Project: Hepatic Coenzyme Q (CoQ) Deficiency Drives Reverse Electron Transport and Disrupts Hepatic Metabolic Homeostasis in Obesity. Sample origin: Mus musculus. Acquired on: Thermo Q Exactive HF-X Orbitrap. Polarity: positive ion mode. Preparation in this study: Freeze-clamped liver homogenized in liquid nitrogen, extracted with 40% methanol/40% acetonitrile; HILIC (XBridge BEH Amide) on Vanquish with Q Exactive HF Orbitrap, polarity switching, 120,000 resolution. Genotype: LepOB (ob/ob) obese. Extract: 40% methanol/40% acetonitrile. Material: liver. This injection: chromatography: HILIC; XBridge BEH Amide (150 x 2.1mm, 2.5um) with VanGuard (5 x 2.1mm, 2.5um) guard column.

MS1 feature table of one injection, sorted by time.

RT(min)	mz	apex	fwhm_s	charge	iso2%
5.53	241.000	1.7e5	19	1	-
5.53	254.071	1.6e5	16	1	42
5.53	225.035	1.5e5	16	-	-
5.53	200.044	1.2e5	5	-	-
5.53	147.984	1.2e5	27	-	-
5.53	270.131	1.0e5	6	-	-
5.53	267.968	7.0e4	17	-	-
5.53	497.049	6.6e4	12	1	-
5.53	309.049	6.0e4	9	-	-
5.53	301.141	5.3e4	41	-	-
5.53	481.084	4.3e4	9	-	-
5.53	393.297	3.7e4	38	-	-
5.53	335.125	3.5e4	31	-	-
5.53	289.071	3.3e4	16	-	-
5.53	480.992	3.1e4	17	-	-
5.53	315.087	2.9e4	14	-	-
5.53	297.049	2.8e4	12	-	-
5.53	380.108	2.7e4	8	-	-
5.53	96.081	2.2e4	32	-	-
5.53	249.028	2.0e4	8	-	-
5.53	381.298	1.9e4	14	-	-
5.53	330.137	1.9e4	29	-	-
5.53	138.111	1.7e4	77	-	-
5.53	101.116	1.5e4	12	-	-
5.55	119.118	7.5e4	7	-	-
5.55	288.087	6.8e4	17	-	-
5.55	176.165	6.1e4	5	-	-
5.55	240.056	5.7e4	16	-	-
5.55	263.061	5.0e4	14	-	-
5.55	156.113	4.3e4	32	-	-
5.55	90.092	4.3e4	38	-	-
5.55	222.113	4.3e4	29	-	-
5.55	437.028	4.1e4	13	-	-
5.55	165.014	4.1e4	14	-	-
5.55	283.032	3.5e4	13	-	-
5.55	284.963	3.0e4	16	-	-
5.55	617.091	2.6e4	8	-	-
5.55	147.977	2.5e4	19	-	-
5.55	143.019	2.0e4	12	-	-
5.55	302.103	1.8e4	13	-	-
5.55	140.986	1.5e4	33	-	-
5.57	361.042	1.1e5	14	-	-
5.57	421.063	1.1e5	16	1	-
5.57	152.071	6.8e4	28	-	-
5.57	133.960	6.3e4	25	-	-
5.57	143.082	4.8e4	7	-	-
5.57	443.045	4.5e4	14	-	-
5.57	152.949	4.4e4	20	-	-
5.57	263.074	4.3e4	13	-	-
5.57	459.010	3.8e4	17	-	-
5.57	220.118	3.6e4	6	-	-
5.57	231.084	3.4e4	27	-	-
5.57	220.181	3.2e4	40	-	-
5.57	263.056	2.7e4	13	-	-
5.57	242.054	2.7e4	17	-	-
5.57	253.239	2.3e4	34	-	-
5.57	261.077	2.3e4	14	-	-
5.57	298.187	2.3e4	24	-	-
5.57	165.064	2.1e4	5	-	-
5.57	334.137	2.0e4	13	-	-
5.57	292.127	1.7e4	12	-	-
5.57	210.957	1.5e4	10	-	-
5.59	122.081	1.7e5	20	-	-
5.59	178.123	1.4e5	41	1	-
5.59	131.962	1.3e5	27	-	-
5.59	129.102	1.0e5	37	-	-
5.59	323.003	6.7e4	19	-	-
5.59	383.024	6.6e4	17	-	-
5.59	242.953	2.8e4	17	-	-
5.59	135.003	2.7e4	18	-	-
5.59	398.989	2.6e4	20	-	-
5.59	278.946	2.5e4	16	-	-
5.59	194.079	2.2e4	21	-	-
5.59	457.161	2.1e4	13	-	-
5.59	139.972	2.1e4	15	-	-
5.59	145.014	2.0e4	12	-	-
5.59	118.123	1.7e4	43	-	-
5.59	163.123	1.6e4	37	-	-
5.59	220.895	1.6e4	9	-	-
5.62	199.999	1.2e5	45	-	-
5.62	155.043	1.1e5	5	-	-
5.62	202.961	1.0e5	19	-	-
5.62	174.113	2.7e4	11	-	-
5.62	140.032	2.6e4	26	-	-
5.62	218.139	2.4e4	7	-	-
5.62	196.145	2.3e4	37	-	-
5.62	158.165	2.3e4	29	-	-
5.62	189.074	2.3e4	18	-	-
5.62	202.069	2.0e4	16	-	-
5.62	171.993	1.9e4	24	-	-
5.64	160.035	1.5e5	7	-	-
5.64	199.039	1.3e5	42	-	-
5.64	70.066	7.2e4	8	-	-
5.64	380.956	7.0e4	16	-	-
5.64	162.969	5.2e4	40	-	-
5.64	236.021	3.6e4	5	-	-
5.64	182.026	3.3e4	23	-	-
5.64	502.974	2.9e4	16	-	-
5.64	180.102	2.2e4	32	-	-
5.64	196.918	2.1e4	38	-	-
5.64	395.196	2.0e4	20	-	-
5.64	115.087	2.0e4	34	-	-
5.64	356.978	1.8e4	18	-	-
5.64	178.116	1.8e4	10	-	-
5.64	157.134	1.8e4	28	-	-
5.64	342.961	1.6e4	13	-	-
5.66	200.997	1.3e5	69	-	-
5.66	177.139	9.4e4	41	-	-
5.66	214.039	7.0e4	8	-	-
5.66	318.024	3.7e4	5	-	-
5.66	462.959	3.5e4	15	-	-
5.68	162.006	4.3e4	40	-	-
5.68	146.165	3.5e4	36	-	-
5.68	281.952	3.0e4	16	-	-
5.68	300.126	2.2e4	21	-	-
5.68	182.026	2.2e4	11	-	-
5.68	322.914	1.8e4	11	-	-
5.68	199.101	1.8e4	16	-	-
5.68	232.965	1.6e4	12	-	-
5.68	80.989	1.6e4	37	-	-
5.71	274.060	1.1e5	6	-	-
5.71	225.207	8.2e4	40	-	-
5.71	176.023	6.2e4	18	-	-
5.71	350.046	5.4e4	4	-	-
5.71	292.017	4.4e4	9	-	-
5.71	268.043	4.0e4	6	-	-
5.71	296.042	3.0e4	6	-	-
5.71	460.963	2.5e4	11	-	-
5.71	345.988	2.5e4	15	-	-
5.71	298.994	2.2e4	18	-	-
5.71	294.016	2.1e4	7	-	-
5.71	414.932	1.8e4	12	-	-
5.71	420.332	1.8e4	12	-	-
5.71	450.949	1.6e4	10	-	-
5.71	264.986	1.5e4	11	-	-
5.73	116.986	9.3e4	42	-	-
5.73	378.960	5.8e4	13	-	-
5.73	338.945	3.6e4	13	-	-
5.73	134.118	3.3e4	8	-	-
5.73	213.970	2.9e4	13	-	-
5.73	195.018	2.9e4	17	-	-
5.73	266.975	2.5e4	15	-	-
5.73	154.134	2.3e4	37	-	-
5.73	177.981	2.1e4	55	-	-
5.73	137.984	1.8e4	12	-	-
5.73	421.974	1.5e4	9	-	-
5.73	538.945	1.5e4	12	-	-
5.75	177.007	1.9e5	42	-	-
5.75	302.974	1.8e5	15	-	-
5.75	268.998	1.3e5	15	-	-
5.75	296.957	9.8e4	15	-	-
5.75	142.035	8.7e4	45	-	-
5.75	201.027	8.2e4	45	1	-
5.75	255.981	7.6e4	16	-	-
5.75	310.904	7.2e4	12	-	-
5.75	362.929	6.0e4	13	-	-
5.75	426.988	5.7e4	15	-	-
5.75	127.051	4.8e4	7	-	-
5.75	241.050	4.8e4	42	-	-
5.75	326.935	4.3e4	13	-	-
5.75	386.890	3.5e4	10	-	-
5.75	263.977	3.0e4	13	-	-
5.75	156.979	2.8e4	12	-	-
5.75	172.944	2.8e4	13	-	-
5.75	223.009	2.5e4	15	-	-
5.75	164.967	2.4e4	37	-	-
5.75	222.055	2.2e4	47	-	-
5.75	416.111	2.1e4	5	-	-
5.75	130.933	2.1e4	7	-	-
5.75	308.886	1.9e4	10	-	-
5.75	292.960	1.8e4	12	-	-
5.75	159.008	1.7e4	14	-	-
5.75	256.942	1.6e4	11	-	-
5.75	157.029	1.6e4	9	-	-
5.77	138.968	1.9e5	16	-	-
5.77	204.940	1.5e5	12	-	-
5.77	244.932	1.4e5	13	-	-
5.77	202.922	1.2e5	12	-	-
5.77	286.943	1.1e5	15	-	-
5.77	168.946	8.0e4	16	-	-
5.77	162.929	7.2e4	12	-	-
5.77	175.985	6.1e4	36	-	-
5.77	268.893	5.4e4	12	-	-
5.77	226.988	5.3e4	15	-	-
5.77	179.995	5.3e4	13	-	-
5.77	368.946	4.7e4	15	-	-
5.77	304.970	4.5e4	15	-	-
5.77	176.983	3.9e4	20	-	-
5.77	175.001	2.9e4	50	-	-
5.77	344.880	2.8e4	10	-	-
5.77	444.932	2.7e4	12	-	-
5.77	384.977	2.4e4	12	-	-
5.77	250.949	2.3e4	36	-	-
5.77	278.908	2.2e4	11	-	-
5.77	123.092	2.2e4	57	-	-
5.77	374.858	1.9e4	14	-	-
5.77	321.952	1.9e4	11	-	-
5.77	426.883	1.8e4	10	-	-
5.77	144.102	1.8e4	7	-	-
5.77	171.960	1.7e4	10	-	-
